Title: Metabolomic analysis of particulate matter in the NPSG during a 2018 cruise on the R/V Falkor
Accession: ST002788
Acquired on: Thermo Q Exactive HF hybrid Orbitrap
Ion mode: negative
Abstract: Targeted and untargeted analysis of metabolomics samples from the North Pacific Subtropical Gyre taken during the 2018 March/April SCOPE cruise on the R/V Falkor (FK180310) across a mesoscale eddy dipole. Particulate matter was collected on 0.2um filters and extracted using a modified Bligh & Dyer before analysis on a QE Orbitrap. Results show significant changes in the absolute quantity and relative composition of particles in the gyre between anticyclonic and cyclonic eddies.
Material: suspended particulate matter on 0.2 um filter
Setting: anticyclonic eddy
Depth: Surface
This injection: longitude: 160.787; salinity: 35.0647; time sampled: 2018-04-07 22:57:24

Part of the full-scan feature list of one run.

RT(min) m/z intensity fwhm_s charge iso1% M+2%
10.81 171.067 3.4e5 7 - - -
10.81 130.040 3.0e5 23 - - -
10.81 147.067 2.4e5 10 - - -
10.81 61.027 2.2e5 8 - - -
10.81 173.008 9.7e4 19 - - -
10.83 135.982 1.3e5 39 - - -
10.84 317.055 1.9e5 20 - - -
10.84 102.055 1.4e5 23 - - -
10.86 61.009 1.6e5 41 - - -
10.86 136.076 1.1e5 34 - - -
10.86 187.097 1.0e5 57 - - -
10.87 237.124 1.0e5 33 - - -
10.87 152.034 8.9e4 7 - - -
10.89 65.013 7.7e5 6 - - -
10.89 92.024 7.4e5 3 - - -
10.89 136.051 5.1e5 5 - - -
10.89 122.035 5.0e5 5 - - -
10.89 82.040 4.9e5 5 - - -
10.89 120.056 4.4e5 5 - - -
10.89 81.045 3.7e5 5 - - -
10.89 108.019 3.5e5 6 - - -
10.89 150.066 3.2e5 5 - - -
10.89 86.024 3.2e5 10 - - -
10.89 110.035 3.1e5 13 - - -
10.89 171.067 2.8e5 23 - - -
10.89 111.055 2.7e5 9 - - -
10.89 98.024 2.7e5 6 - - -
10.89 138.066 2.2e5 10 - - -
10.89 227.338 1.9e5 70 - - -
10.89 186.025 1.8e5 13 - - -
10.89 137.035 1.8e5 6 - - -
10.89 84.008 1.2e5 25 - - -
10.90 161.045 6.9e5 31 - - -
10.90 173.045 5.7e5 117 - - -
10.90 148.051 4.9e5 5 - - -
10.90 134.035 4.5e5 5 - - -
10.90 107.024 4.1e5 7 - - -
10.90 163.062 3.4e5 5 - - -
10.90 123.055 3.4e5 5 - - -
10.90 121.051 3.3e5 24 - - -
10.90 124.051 3.1e5 9 - - -
10.90 157.051 3.0e5 5 - - -
10.90 118.040 3.0e5 5 - - -
10.90 133.051 2.8e5 13 - - -
10.90 177.077 2.4e5 5 - - -
10.90 111.019 2.2e5 3 - - -
10.90 162.066 1.8e5 12 - - -
10.90 61.010 1.7e5 35 - - -
10.90 160.051 1.5e5 10 - - -
10.92 61.027 2.3e5 9 - - -
10.92 389.126 1.5e5 15 - - -
10.95 61.001 7.8e5 6 - - -
10.95 352.146 2.6e5 11 - - -
10.96 128.034 2.1e5 33 - - -
10.96 189.040 2.0e5 23 - - -
10.96 153.018 1.0e5 13 - - -
10.98 233.103 1.4e5 35 - - -
11.01 61.017 3.5e5 10 - - -
11.01 60.957 2.8e5 17 - - -
11.01 375.119 1.8e5 14 - - -
11.03 134.035 4.1e5 8 - - -
11.03 105.045 4.0e5 25 - - -
11.03 120.056 3.5e5 7 - - -
11.03 163.062 3.3e5 10 - - -
11.03 203.092 2.3e5 23 - - -
11.03 173.082 1.6e5 26 - - -
11.03 137.035 1.1e5 5 - - -
11.03 99.019 1.1e5 13 - - -
11.04 61.027 1.9e5 8 - - -
11.04 125.035 1.3e5 9 - - -
11.04 201.077 1.2e5 19 - - -
11.04 155.071 1.0e5 28 - - -
11.06 191.056 4.2e5 99 - - -
11.06 83.049 8.7e4 8 - - -
11.07 60.967 7.5e5 9 - - -
11.07 174.974 1.2e5 28 - - -
11.09 61.017 6.1e5 13 - - -
11.09 206.952 1.4e5 53 - - -
11.12 61.027 2.6e5 11 - - -
11.13 60.980 1.6e5 7 - - -
11.13 289.129 1.4e5 15 - - -
11.15 131.034 5.6e5 26 - - -
11.15 87.044 2.6e5 110 - - -
11.15 157.015 1.1e5 20 - - -
11.16 132.029 3.5e5 13 - - -
11.16 227.341 1.5e5 15 - - -
11.18 152.034 8.6e4 14 - - -
11.19 107.035 7.1e5 6 - - -
11.19 132.056 5.1e5 5 - - -
11.19 61.004 2.4e5 10 - - -
11.19 60.957 2.1e5 5 - - -
11.21 190.974 4.7e5 186 - - -
11.21 60.967 4.7e5 4 - - -
11.21 61.027 2.0e5 12 - - -
11.21 60.974 1.6e5 90 - - -
11.24 97.065 1.4e5 19 - - -
11.25 213.149 1.5e5 20 - - -
11.25 146.024 8.7e4 26 - - -
11.27 61.037 1.3e5 13 - - -
11.28 144.056 9.8e4 9 - - -
11.30 177.040 2.0e5 26 - - -
11.30 103.039 1.2e5 45 - - -
11.30 132.867 1.1e5 12 - - -
11.31 145.051 4.8e5 7 - - -
11.31 122.035 2.6e5 6 - - -
11.31 163.062 2.5e5 6 - - -
11.31 227.342 1.8e5 13 - - -
11.31 107.024 1.4e5 9 - - -
11.31 147.067 1.4e5 15 - - -
11.31 111.019 1.2e5 7 - - -
11.31 273.135 1.1e5 36 - - -
11.31 149.994 1.1e5 66 - - -
11.33 171.138 1.2e5 45 - - -
11.33 103.998 1.1e5 45 - - -
11.34 133.984 6.7e5 179 - - -
11.34 173.082 8.7e4 15 - - -
11.36 101.034 9.9e4 26 - - -
11.40 125.899 1.6e5 16 - - -
11.42 173.977 1.0e5 31 - - -
11.45 60.967 7.1e5 5 - - -
11.45 133.051 1.7e5 26 - - -
11.46 172.976 3.7e5 117 - - -
11.46 157.123 2.5e5 184 - - -
11.46 110.035 1.0e5 6 - - -
11.46 128.034 9.1e4 5 - - -
11.48 227.337 1.9e5 9 - - -
11.48 84.008 1.2e5 64 - - -
11.48 213.073 9.3e4 7 - - -
11.49 61.027 2.4e5 25 - - -
11.49 148.032 9.8e4 11 - - -
11.51 60.957 2.1e5 9 - - -
11.51 77.053 1.8e5 10 - - -
11.51 65.013 1.5e5 5 - - -
11.51 174.974 1.3e5 22 - - -
11.51 201.077 1.3e5 4 - - -
11.54 61.017 5.5e5 10 - - -
11.54 60.975 1.5e5 6 - - -
11.54 108.019 8.8e4 7 - - -
11.55 256.947 1.7e5 20 - - -
11.62 73.028 3.2e5 35 - - -
11.62 144.974 8.7e4 25 - - -
11.65 249.977 5.6e5 201 - - -
11.65 214.070 5.3e5 192 - - -
11.65 60.870 5.0e5 5 - - -
11.65 92.024 2.9e5 5 - - -
11.65 95.024 1.1e5 12 - - -
11.65 124.051 1.0e5 7 - - -
11.66 103.039 9.2e4 5 - - -
11.68 171.015 2.3e5 12 - - -
11.68 61.003 2.3e5 11 - - -
11.71 201.077 8.5e4 9 - - -
11.72 89.023 1.2e5 57 - - -
11.72 257.922 9.9e4 6 - - -
11.74 74.024 1.1e5 15 - - -
11.74 61.037 1.0e5 7 - - -
11.75 60.957 2.4e5 6 - - -
11.75 157.015 1.2e5 10 - - -
11.75 150.950 1.0e5 22 - - -
11.77 61.009 1.9e5 26 - - -
11.77 213.073 1.1e5 9 - - -
11.78 109.040 8.0e5 4 - - -
11.78 75.008 1.9e5 24 - - -
11.78 185.081 1.3e5 43 - - -
11.78 177.077 9.1e4 7 - - -
11.80 97.065 1.2e5 50 - - -
11.81 227.337 1.6e5 21 - - -
11.81 60.974 1.5e5 23 - - -
11.81 148.032 9.8e4 14 - - -
11.81 231.087 9.6e4 17 - - -
11.83 61.009 1.8e5 45 - - -
11.86 130.040 1.1e5 10 - - -
11.86 107.043 1.1e5 5 - - -
11.87 192.972 2.2e5 104 - - -
11.87 116.933 1.9e5 92 - - -
11.89 144.975 9.2e4 14 - - -
11.90 107.035 7.3e5 5 - - -
11.90 148.051 1.7e5 5 - - -
11.90 123.055 1.3e5 10 - - -
11.90 134.035 1.3e5 4 - - -
11.90 74.024 1.2e5 9 - - -
11.90 107.024 1.1e5 15 - - -
11.90 110.035 1.1e5 5 - - -
11.92 60.870 4.5e5 17 - - -
11.92 201.077 9.5e4 9 - - -
11.95 61.027 2.5e5 31 - - -
11.95 273.135 1.5e5 17 - - -
11.99 155.999 2.5e5 181 - - -
11.99 60.979 1.8e5 10 - - -
12.01 61.004 1.4e5 15 - - -
12.02 103.039 1.2e5 12 - - -
12.02 173.977 9.4e4 8 - - -
12.04 243.124 1.4e5 35 - - -
12.04 157.015 9.4e4 15 - - -
12.05 173.008 2.0e5 11 - - -
12.07 171.067 1.7e5 8 - - -
12.07 157.051 1.4e5 11 - - -
12.08 96.911 1.2e5 4 - - -
12.10 165.019 3.9e5 23 - - -
12.10 130.040 2.0e5 8 - - -
12.10 219.087 9.4e4 8 - - -
12.10 189.078 9.2e4 5 - - -
12.12 109.040 8.0e5 6 - - -
12.12 132.056 5.1e5 9 - - -
12.12 91.029 3.8e5 8 - - -
12.12 92.024 2.9e5 6 - - -
12.12 136.051 2.6e5 5 - - -
12.12 122.035 2.2e5 5 - - -
12.12 95.024 1.7e5 6 - - -
12.12 107.024 1.6e5 5 - - -
12.12 75.008 1.5e5 17 - - -
12.12 186.078 1.2e5 6 - - -
12.13 145.051 3.3e5 7 - - -
12.13 227.342 1.8e5 27 - - -
12.13 124.051 1.8e5 7 - - -
12.13 163.062 1.8e5 11 - - -
12.13 94.913 1.0e5 4 - - -
12.15 283.264 3.4e5 179 - - -
12.15 245.103 1.1e5 27 - - -
12.16 201.077 9.9e4 20 - - -
12.16 114.019 9.1e4 4 - - -
12.18 203.092 1.4e5 13 - - -
12.19 61.027 2.8e5 8 - - -
12.21 60.979 1.1e5 6 - - -
12.21 150.950 9.0e4 11 - - -
12.24 103.003 7.7e5 26 - - -
12.24 61.002 5.4e5 6 - - -
12.24 133.013 3.2e5 22 - - -
12.24 89.023 1.5e5 20 - - -
12.25 185.081 1.3e5 11 - - -
12.27 60.869 4.3e5 25 - - -
12.27 60.978 1.1e5 6 - - -
12.27 171.138 1.1e5 34 - - -
12.28 103.039 9.1e4 9 - - -
12.30 82.029 4.8e5 5 - - -
12.30 68.013 4.6e5 5 - - -
12.30 65.013 4.4e5 5 - - -
12.30 92.024 4.3e5 6 - - -
12.30 150.066 3.7e5 4 - - -
12.30 148.051 3.6e5 6 - - -
12.30 134.035 3.4e5 5 - - -
12.30 120.056 3.2e5 4 - - -
12.30 81.045 2.5e5 7 - - -
12.30 95.024 2.4e5 5 - - -
12.30 110.035 2.3e5 5 - - -
12.30 175.061 2.3e5 7 - - -
12.30 82.040 2.3e5 5 - - -
12.30 138.066 1.7e5 6 - - -
12.30 99.019 1.6e5 4 - - -
12.30 74.024 1.4e5 20 - - -
12.30 173.082 1.4e5 5 - - -
12.30 124.051 1.3e5 4 - - -
12.30 189.077 1.2e5 5 - - -
12.30 177.077 1.1e5 15 - - -
12.30 116.927 1.0e5 5 - - -
12.31 145.051 5.6e5 5 - - -
12.31 91.029 5.2e5 5 - - -
12.31 132.056 4.8e5 8 - - -
12.31 136.051 3.0e5 7 - - -
12.31 163.062 2.6e5 4 - - -
12.31 105.045 2.5e5 9 - - -
12.31 123.055 2.3e5 4 - - -
12.31 122.035 2.2e5 6 - - -
12.31 121.051 2.1e5 10 - - -
12.31 107.024 2.0e5 5 - - -
12.31 157.051 1.9e5 6 - - -
12.31 171.067 1.5e5 5 - - -
12.31 136.076 1.2e5 24 - - -
12.31 149.994 8.8e4 6 - - -
12.33 173.977 1.1e5 6 - - -
12.33 273.135 1.1e5 31 - - -
12.39 123.901 3.5e5 47 - - -
12.42 227.338 1.9e5 34 - - -
12.46 61.017 5.6e5 13 - - -
12.46 60.967 5.1e5 10 - - -
12.46 213.149 1.5e5 72 - - -
12.48 60.870 5.0e5 15 - - -
12.48 89.023 1.1e5 16 - - -
12.51 61.027 2.8e5 19 - - -
12.51 101.023 1.1e5 4 - - -
12.51 322.918 9.3e4 11 - - -
12.52 128.034 1.0e5 44 - - -
12.56 171.138 1.4e5 15 - - -
12.56 135.982 1.2e5 15 - - -
12.56 243.124 1.0e5 14 - - -
12.57 157.051 4.2e5 13 - - -
12.57 118.040 4.1e5 8 - - -
12.57 175.062 3.6e5 6 - - -
12.57 93.008 2.5e5 7 - - -
12.57 177.077 1.8e5 5 - - -
12.57 190.073 1.3e5 13 - - -
12.59 92.024 7.2e5 13 - - -
12.59 82.029 7.2e5 12 - - -
12.59 131.035 6.9e5 5 - - -
12.59 105.045 6.9e5 4 - - -
12.59 148.051 6.7e5 7 - - -
12.59 136.051 6.5e5 13 - - -
12.59 120.056 5.9e5 8 - - -
12.59 82.040 5.4e5 7 - - -
12.59 163.062 5.1e5 14 - - -
12.59 134.035 5.0e5 13 - - -
12.59 81.045 4.9e5 4 - - -
12.59 171.067 4.8e5 11 - - -
12.59 122.035 4.8e5 8 - - -
12.59 121.051 4.7e5 13 - - -
12.59 65.997 4.6e5 10 - - -
12.59 123.055 4.5e5 11 - - -
12.59 86.024 4.3e5 14 - - -
12.59 107.024 4.1e5 14 - - -
12.59 124.051 4.1e5 6 - - -
12.59 95.024 4.0e5 11 - - -
12.59 133.051 3.8e5 10 - - -
12.59 186.078 3.8e5 13 - - -
12.59 110.035 3.7e5 7 - - -
12.59 159.067 3.5e5 9 - - -
12.59 111.055 3.4e5 11 - - -
12.59 189.077 3.1e5 7 - - -
12.59 147.067 3.0e5 15 - - -
12.59 90.009 2.9e5 12 - - -
12.59 149.046 2.9e5 5 - - -
12.59 121.040 2.6e5 10 - - -
12.59 99.019 2.6e5 10 - - -
12.59 172.062 2.5e5 11 - - -
12.59 138.066 2.5e5 14 - - -
12.59 202.073 2.5e5 11 - - -
12.59 198.078 2.4e5 12 - - -
12.59 108.019 2.4e5 14 - - -
12.59 125.035 2.3e5 12 - - -
12.59 173.082 2.1e5 6 - - -
12.59 144.056 2.0e5 10 - - -
12.59 97.040 1.9e5 14 - - -
12.59 137.035 1.9e5 17 - - -
12.59 165.077 1.9e5 10 - - -
12.59 114.019 1.7e5 12 - - -
12.59 210.078 1.6e5 9 - - -
12.59 187.062 1.6e5 17 - - -
12.59 74.024 1.6e5 25 - - -
12.59 203.092 1.6e5 18 - - -
12.59 160.051 1.6e5 20 - - -
12.59 111.019 1.5e5 12 - - -
12.59 201.077 1.4e5 21 - - -
12.59 138.030 1.4e5 10 - - -
12.59 206.952 1.3e5 24 - - -
12.59 108.056 1.2e5 10 - - -
12.59 231.087 1.2e5 15 - - -
12.59 123.019 9.8e4 11 - - -
12.60 249.970 1.8e5 102 - - -
12.62 60.974 1.7e5 32 - - -
12.62 134.071 1.5e5 11 - - -
12.62 245.924 8.6e4 9 - - -
12.63 100.984 5.1e5 117 - - -
12.63 119.024 1.4e5 11 - - -
12.63 60.976 1.4e5 9 - - -
12.63 157.015 1.3e5 25 - - -
12.63 116.927 1.1e5 9 - - -
12.63 156.056 1.1e5 6 - - -
12.65 148.961 3.8e5 115 - - -
12.65 162.066 2.5e5 16 - - -
12.65 146.071 1.9e5 13 - - -
12.66 75.008 1.6e5 29 - - -
12.66 233.103 9.0e4 5 - - -
12.66 140.046 8.7e4 10 - - -
12.68 122.966 1.1e5 71 - - -
12.68 100.039 8.9e4 9 - - -
12.69 68.013 7.1e5 10 - - -
12.69 65.013 7.0e5 6 - - -
12.69 116.024 1.6e5 11 - - -
12.69 187.097 1.2e5 9 - - -
12.69 200.094 1.1e5 11 - - -
12.69 284.268 8.8e4 6 - - -
12.71 130.040 4.0e5 9 - - -
12.71 150.066 3.5e5 7 - - -
12.71 94.913 1.9e5 14 - - -
12.71 191.975 1.9e5 55 - - -
12.71 164.046 1.4e5 11 - - -
12.72 101.023 1.4e5 15 - - -
12.72 185.082 1.3e5 15 - - -
12.72 174.066 8.8e4 5 - - -
12.74 339.905 2.5e5 6 - - -
12.77 337.906 5.6e5 135 - - -
12.77 171.138 1.3e5 5 - - -
12.77 114.985 9.1e4 5 - - -
12.78 136.076 9.8e4 9 - - -
12.78 94.956 8.9e4 8 - - -
12.80 65.013 5.0e5 4 - - -
12.80 68.013 4.5e5 5 - - -
12.83 135.944 1.9e5 34 - - -
12.83 273.135 9.9e4 5 - - -
12.84 61.010 1.3e5 18 - - -
12.86 114.935 3.1e5 195 - - -
12.86 149.008 1.1e5 8 - - -
12.87 176.932 4.4e5 4 - - -
12.87 129.091 1.9e5 15 - - -
12.89 336.846 3.9e5 4 - - -
12.89 256.877 3.2e5 4 - - -
12.90 140.976 6.1e5 14 - - -
12.90 159.067 4.2e5 5 - - -
12.90 336.859 2.3e5 8 - - -
12.92 436.811 4.5e5 12 - - -
12.92 98.966 3.8e5 8 - - -
12.95 103.998 3.7e5 8 - - -
